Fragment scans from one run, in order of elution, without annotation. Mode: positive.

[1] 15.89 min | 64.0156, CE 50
strong (>30%): 64.3593

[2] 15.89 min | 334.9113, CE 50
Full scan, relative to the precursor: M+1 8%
strong (>30%): 97.4156 194.9566 195.0646 208.7467 225.3674 234.6060

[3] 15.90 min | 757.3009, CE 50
strong (>30%): 94.1089 110.0713 148.0100 178.9878 444.2371 524.9230 597.1008

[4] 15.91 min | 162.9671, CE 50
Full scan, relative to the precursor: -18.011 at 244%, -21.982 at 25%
strong (>30%): 46.0736 49.9319 64.2354 67.7327 69.8324 70.4251 90.5398

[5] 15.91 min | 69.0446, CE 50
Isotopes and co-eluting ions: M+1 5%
strong (>30%): 69.0447
medium (5-30%): 41.6847 56.9418

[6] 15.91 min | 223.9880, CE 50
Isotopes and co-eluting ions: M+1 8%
strong (>30%): 79.8564 153.3729 160.8020

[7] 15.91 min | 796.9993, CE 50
strong (>30%): 84.0809 110.0717 111.0991 126.1593 367.2881 518.6031

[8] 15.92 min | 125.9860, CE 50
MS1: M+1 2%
strong (>30%): 42.2824 51.5529 78.0062 84.9596 108.0440 112.2827

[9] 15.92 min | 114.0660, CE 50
strong (>30%): 44.0495 114.0659
medium (5-30%): 72.0809

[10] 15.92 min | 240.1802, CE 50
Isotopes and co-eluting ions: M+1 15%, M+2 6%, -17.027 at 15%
strong (>30%): 51.1193 78.4874 106.0967 112.5243 154.4533 170.4497

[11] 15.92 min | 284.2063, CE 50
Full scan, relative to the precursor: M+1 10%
strong (>30%): 54.5504 55.8689 94.0812 125.8992 130.3011 228.4345 238.6496

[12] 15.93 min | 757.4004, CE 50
strong (>30%): 86.3670 94.4914 110.0714 272.0414 384.9406

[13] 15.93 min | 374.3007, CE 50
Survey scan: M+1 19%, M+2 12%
strong (>30%): 57.5730 58.6158 65.3833 65.5232 93.8335 121.5634 258.4765

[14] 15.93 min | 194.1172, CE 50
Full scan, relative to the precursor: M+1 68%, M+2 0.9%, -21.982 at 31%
strong (>30%): 135.0440 194.1173
medium (5-30%): 58.0652 107.0495 155.8887

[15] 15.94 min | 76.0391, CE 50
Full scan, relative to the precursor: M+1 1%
strong (>30%): 45.2213 58.0653 76.0394

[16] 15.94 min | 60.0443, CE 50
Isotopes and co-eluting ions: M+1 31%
strong (>30%): 43.0178 60.0443
weak (<5%): 42.0338 45.9269

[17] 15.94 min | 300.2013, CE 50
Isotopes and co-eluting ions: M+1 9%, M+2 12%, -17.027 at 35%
strong (>30%): 57.4788 79.7787 98.6658 119.3923

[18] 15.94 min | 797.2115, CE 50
strong (>30%): 84.0806 86.0967 110.0715 129.1023 296.7911 352.4090 430.9555 723.7286

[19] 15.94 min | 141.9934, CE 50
strong (>30%): 51.0344 59.9405 100.9668 118.9676

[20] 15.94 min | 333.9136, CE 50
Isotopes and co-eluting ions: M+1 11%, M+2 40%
strong (>30%): 58.0649 64.9315 91.0543 92.0581 171.0599

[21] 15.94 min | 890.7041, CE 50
strong (>30%): 847.8718

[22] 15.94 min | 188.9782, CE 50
strong (>30%): 56.8975 106.6401

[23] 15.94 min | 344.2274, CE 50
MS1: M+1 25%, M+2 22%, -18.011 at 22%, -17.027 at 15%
strong (>30%): 51.2218 117.3888 213.4234 258.8467 285.5916 302.0218

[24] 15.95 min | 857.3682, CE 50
strong (>30%): 420.4983 437.1072 469.1806 507.4061 525.0151 552.1156 645.3877 669.5853 753.6295 764.6489

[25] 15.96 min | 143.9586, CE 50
strong (>30%): 50.6358 51.7217 57.3748 64.1048 67.6972 72.0808 79.6894 83.1417 137.7449

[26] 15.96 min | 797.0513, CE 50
strong (>30%): 625.2496 782.0674

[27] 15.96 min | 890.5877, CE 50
strong (>30%): 577.8418 715.2250

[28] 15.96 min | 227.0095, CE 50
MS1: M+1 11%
strong (>30%): 51.2680 58.6379 155.1313 193.2864 200.6123 221.1440

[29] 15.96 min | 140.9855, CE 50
strong (>30%): 58.9326 74.9643 116.9717 117.9701 117.9798

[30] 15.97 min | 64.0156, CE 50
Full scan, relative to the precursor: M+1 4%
strong (>30%): 42.2585 45.7761 53.4533 53.6507

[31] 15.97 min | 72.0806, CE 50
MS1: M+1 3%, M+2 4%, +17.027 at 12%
strong (>30%): 55.0542 72.0808

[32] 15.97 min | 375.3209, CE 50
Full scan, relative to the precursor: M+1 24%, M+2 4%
strong (>30%): 85.5600 87.1687 120.6784 124.0111 128.1037 151.7735 259.4767

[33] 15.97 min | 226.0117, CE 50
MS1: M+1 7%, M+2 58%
strong (>30%): 113.4890 136.1653 178.8838 194.9670

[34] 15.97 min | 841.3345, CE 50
strong (>30%): 110.0709
medium (5-30%): 120.0809 129.1022 586.9976

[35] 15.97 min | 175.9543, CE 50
strong (>30%): 41.1347 90.2267 121.3335 155.0922

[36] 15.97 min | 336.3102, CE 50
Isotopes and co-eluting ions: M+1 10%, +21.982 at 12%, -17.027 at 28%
strong (>30%): 59.9285 114.8905 217.0478 278.1642

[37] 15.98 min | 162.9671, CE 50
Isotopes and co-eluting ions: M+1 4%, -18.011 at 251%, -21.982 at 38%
strong (>30%): 76.4017 83.3878 90.2578 94.6100 109.2930 159.3188

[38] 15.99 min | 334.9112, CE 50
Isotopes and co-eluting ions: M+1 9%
strong (>30%): 91.0081 119.5070 161.3883 231.5979 236.5148

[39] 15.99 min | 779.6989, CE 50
strong (>30%): 1099.6959 2243.3020 5107.4839

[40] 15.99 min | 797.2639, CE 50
strong (>30%): 453.3826 461.8242 528.7055 531.9760 540.5500 543.3235 642.2717 643.3549 645.4120 738.4174

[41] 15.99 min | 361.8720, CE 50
strong (>30%): 51.7161 59.8287 70.4293 144.9459 166.3619

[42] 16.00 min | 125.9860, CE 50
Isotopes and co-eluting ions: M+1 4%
strong (>30%): 67.6456 84.9600 89.0112

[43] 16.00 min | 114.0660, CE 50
strong (>30%): 44.0494 114.0659
medium (5-30%): 70.0652 72.0808

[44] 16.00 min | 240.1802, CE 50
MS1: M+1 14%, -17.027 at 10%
strong (>30%): 66.2285 89.8998 93.8350 106.2776 122.0727 228.4237

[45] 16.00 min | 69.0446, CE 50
strong (>30%): 69.0446
medium (5-30%): 41.6212

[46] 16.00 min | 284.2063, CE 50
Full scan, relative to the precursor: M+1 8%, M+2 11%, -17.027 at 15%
strong (>30%): 62.9423 87.6658 108.5130 161.5216 162.5196 267.6897

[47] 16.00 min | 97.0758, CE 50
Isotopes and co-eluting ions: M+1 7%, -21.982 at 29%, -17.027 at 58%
strong (>30%): 97.0760
medium (5-30%): 48.0752

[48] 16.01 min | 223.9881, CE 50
strong (>30%): 57.0364 72.9173 76.9654 76.9915 80.9275 121.9737 144.9724 147.0199 205.1718 208.1506

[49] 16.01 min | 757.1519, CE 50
strong (>30%): 103.3317 107.1533 131.7830 273.3000 276.3488

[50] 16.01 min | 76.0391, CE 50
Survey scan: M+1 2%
strong (>30%): 46.8551 48.6069 63.0179 64.1380 68.2669 74.1791 76.0394

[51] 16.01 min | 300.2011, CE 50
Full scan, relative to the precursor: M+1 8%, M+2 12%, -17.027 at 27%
strong (>30%): 64.4953 68.0676 94.5725 102.5581 139.6947 262.7861

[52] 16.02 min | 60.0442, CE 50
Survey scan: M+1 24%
strong (>30%): 43.0178 60.0443
weak (<5%): 42.0336

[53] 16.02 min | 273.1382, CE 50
strong (>30%): 54.1425 61.2226 68.6798 87.7738 117.2118

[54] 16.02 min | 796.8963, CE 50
strong (>30%): 461.4831 742.1311

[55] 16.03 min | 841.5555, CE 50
strong (>30%): 971.1537 5357.3740

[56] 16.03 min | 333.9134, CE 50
strong (>30%): 58.0649 68.9403 91.0544 92.0578 201.2517

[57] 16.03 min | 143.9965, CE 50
strong (>30%): 42.4710 57.1306 57.1346 60.9089 66.6465 66.7467 72.0808 80.9301 95.2494

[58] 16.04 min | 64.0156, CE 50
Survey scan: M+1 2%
strong (>30%): 42.4389 54.5359 54.5393

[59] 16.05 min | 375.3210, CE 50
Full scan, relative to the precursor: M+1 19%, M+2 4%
strong (>30%): 61.1439 93.5029 102.4947 164.5147 274.8852

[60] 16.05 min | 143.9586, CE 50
strong (>30%): 53.3744 72.0809 72.9977 75.3176

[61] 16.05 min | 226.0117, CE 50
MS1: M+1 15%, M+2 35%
strong (>30%): 56.8424 59.3772 75.5423 123.8303 154.0361

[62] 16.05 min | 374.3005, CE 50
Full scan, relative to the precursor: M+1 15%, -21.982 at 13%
strong (>30%): 57.2634 74.3681 96.8458 115.0158 216.9223 238.2739

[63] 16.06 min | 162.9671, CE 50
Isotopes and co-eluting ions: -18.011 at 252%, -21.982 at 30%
strong (>30%): 46.2229 48.7662 75.7674 108.2785 146.5290 157.3718

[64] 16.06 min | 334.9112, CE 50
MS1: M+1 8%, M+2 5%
strong (>30%): 52.4724 151.4685 210.5112 223.3460

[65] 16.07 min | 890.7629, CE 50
strong (>30%): 581.1015

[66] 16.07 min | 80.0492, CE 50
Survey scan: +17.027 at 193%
strong (>30%): 80.0494
medium (5-30%): 41.3683

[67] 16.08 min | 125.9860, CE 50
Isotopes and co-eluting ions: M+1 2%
strong (>30%): 46.8798 49.1600 52.7497 54.1024 54.3295 84.9596 95.0596

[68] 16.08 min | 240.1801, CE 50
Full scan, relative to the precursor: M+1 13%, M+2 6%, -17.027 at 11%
strong (>30%): 51.2236 54.5979 55.3439 119.1995 160.4870

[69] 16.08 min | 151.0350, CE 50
strong (>30%): 45.0335
medium (5-30%): 41.5228 42.8225 60.6461 72.0943 85.3743 87.7541 92.5166

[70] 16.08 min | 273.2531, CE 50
strong (>30%): 98.8921 167.0735 180.0799 187.8757

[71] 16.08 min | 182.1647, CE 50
strong (>30%): 45.6307 79.2714 96.9397 98.3116 100.6035 132.2001 139.1254

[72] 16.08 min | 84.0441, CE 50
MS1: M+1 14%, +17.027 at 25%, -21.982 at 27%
strong (>30%): 42.0339 44.8567 65.9877 66.8101 80.5722 84.0444

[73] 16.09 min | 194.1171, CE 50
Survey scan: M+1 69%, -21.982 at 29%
strong (>30%): 135.0440 194.1180
medium (5-30%): 58.0653 107.0492 187.0596

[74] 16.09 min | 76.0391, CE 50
strong (>30%): 40.4894 52.0032 52.5604 52.6341 76.0394

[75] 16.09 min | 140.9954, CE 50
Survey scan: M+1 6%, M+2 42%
strong (>30%): 58.9327 78.9926 116.9716 117.9700
medium (5-30%): 46.0124 68.0670

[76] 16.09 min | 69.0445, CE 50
strong (>30%): 69.0446
medium (5-30%): 67.5201

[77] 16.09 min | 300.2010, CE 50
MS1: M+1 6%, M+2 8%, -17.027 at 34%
strong (>30%): 85.2869 152.0491 228.4282 233.5907

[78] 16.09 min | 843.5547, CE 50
strong (>30%): 92.0010 110.0711 376.0502 392.1450 473.9140

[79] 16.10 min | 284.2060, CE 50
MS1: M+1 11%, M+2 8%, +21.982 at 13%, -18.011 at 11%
strong (>30%): 53.4611 69.7170 94.1475 95.0023 213.3056

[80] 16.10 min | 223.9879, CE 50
strong (>30%): 66.8843 72.4770 77.1321 85.5230 120.8730

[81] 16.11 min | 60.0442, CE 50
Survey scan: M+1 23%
strong (>30%): 43.0178 60.0443
weak (<5%): 42.0337 54.9303

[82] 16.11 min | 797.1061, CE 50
strong (>30%): 797.0966 2599.5701

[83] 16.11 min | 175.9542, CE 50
strong (>30%): 51.2320 54.4888 61.4295 64.2277 81.4552 100.3540 126.2480

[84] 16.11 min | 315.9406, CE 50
strong (>30%): 53.5747 56.1216 266.7769

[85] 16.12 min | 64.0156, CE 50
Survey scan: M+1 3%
strong (>30%): 41.9408 47.8182 48.9878

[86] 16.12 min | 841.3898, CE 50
strong (>30%): 110.0713 120.0810 129.1022
medium (5-30%): 367.2762

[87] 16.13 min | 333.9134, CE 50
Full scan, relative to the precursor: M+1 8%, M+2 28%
strong (>30%): 58.0653 73.8768 79.1070 91.0542 111.9902

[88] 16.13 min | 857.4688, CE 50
strong (>30%): 687.2324 731.5019

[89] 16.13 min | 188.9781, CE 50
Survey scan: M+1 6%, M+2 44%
strong (>30%): 96.6728 117.1512

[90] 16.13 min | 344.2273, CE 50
strong (>30%): 59.5369 61.0900 70.2054 79.9603 89.6038 257.0446

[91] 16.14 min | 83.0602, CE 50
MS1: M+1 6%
strong (>30%): 42.0338 83.0603

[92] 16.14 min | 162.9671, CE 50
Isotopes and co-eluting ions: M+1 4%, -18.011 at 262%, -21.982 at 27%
strong (>30%): 63.7349 94.2559

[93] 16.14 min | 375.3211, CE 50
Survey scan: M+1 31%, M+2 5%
strong (>30%): 95.1781 100.4773 143.4613 159.8301 216.4366 228.4320

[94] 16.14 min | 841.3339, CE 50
strong (>30%): 431.1989 495.6315 801.6400 811.3492

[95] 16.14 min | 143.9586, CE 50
strong (>30%): 61.6917 72.0807 73.9867 75.3942 94.6792

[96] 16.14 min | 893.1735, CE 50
strong (>30%): 98.2661 110.0712 164.4644 872.9799

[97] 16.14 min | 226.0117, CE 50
strong (>30%): 58.3190 104.3351 141.7870

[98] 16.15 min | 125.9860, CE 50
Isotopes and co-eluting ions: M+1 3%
strong (>30%): 50.4879 54.5001 58.2124 82.6988 84.9595 108.0449

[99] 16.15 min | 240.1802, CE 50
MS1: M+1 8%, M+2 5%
strong (>30%): 65.4609 107.9533 111.2355 135.4103 172.8921 201.6912 220.8563

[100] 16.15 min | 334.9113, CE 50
strong (>30%): 55.6165 72.4395 260.8417 271.8096

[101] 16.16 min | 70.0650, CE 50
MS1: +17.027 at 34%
strong (>30%): 70.0651
medium (5-30%): 53.5298

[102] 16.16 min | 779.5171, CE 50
strong (>30%): 676.9726

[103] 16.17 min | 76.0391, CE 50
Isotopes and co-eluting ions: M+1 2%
strong (>30%): 44.7948 46.1666 56.4998 68.9271 76.0394

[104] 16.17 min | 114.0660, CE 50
strong (>30%): 44.0494 114.0662
medium (5-30%): 72.0807 77.0429

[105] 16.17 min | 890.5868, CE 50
strong (>30%): 715.8278

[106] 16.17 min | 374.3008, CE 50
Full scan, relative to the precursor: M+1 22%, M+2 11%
strong (>30%): 52.4158 52.4728 67.6624 70.6362 82.4391 120.9487

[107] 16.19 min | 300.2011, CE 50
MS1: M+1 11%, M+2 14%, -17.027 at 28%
strong (>30%): 78.1538 121.9954 187.3363 210.6743 221.9468

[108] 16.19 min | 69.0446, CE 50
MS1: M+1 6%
strong (>30%): 69.0445

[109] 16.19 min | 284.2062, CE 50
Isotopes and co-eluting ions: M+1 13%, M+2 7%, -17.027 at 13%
strong (>30%): 58.7416 65.1497 98.3965 115.6572 124.4468 135.1471 137.6015 147.3192 193.1982 233.3244

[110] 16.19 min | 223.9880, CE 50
strong (>30%): 73.9575 174.3881

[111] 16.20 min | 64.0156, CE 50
strong (>30%): 48.2864 57.5500

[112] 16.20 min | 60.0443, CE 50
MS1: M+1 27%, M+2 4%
strong (>30%): 43.0178 60.0443
weak (<5%): 42.0336

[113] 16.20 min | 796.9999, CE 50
strong (>30%): 84.0809 86.0965 110.0714 129.1024

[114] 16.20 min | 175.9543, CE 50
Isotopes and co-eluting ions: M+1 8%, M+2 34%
strong (>30%): 50.8077 70.2221 73.5796 90.8671 101.5234 120.3529 129.9620

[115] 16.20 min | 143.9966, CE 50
strong (>30%): 61.0427 72.0809 77.9118 82.9909 95.0053 95.9807

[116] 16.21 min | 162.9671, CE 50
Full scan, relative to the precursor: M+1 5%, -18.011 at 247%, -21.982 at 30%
strong (>30%): 52.2489 59.6832 60.3231 126.2157

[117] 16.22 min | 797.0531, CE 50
strong (>30%): 84.0808 86.0962 100.9859 110.0715 480.8630 685.7186
medium (5-30%): 120.0809

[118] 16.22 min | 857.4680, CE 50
strong (>30%): 449.6268 468.6763 569.6772 603.2668 648.2299 649.1077 650.3394 776.5220 805.2344 831.9734

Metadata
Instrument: Thermo Orbitrap Exploris 240
Sample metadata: run type: blank
Dataset: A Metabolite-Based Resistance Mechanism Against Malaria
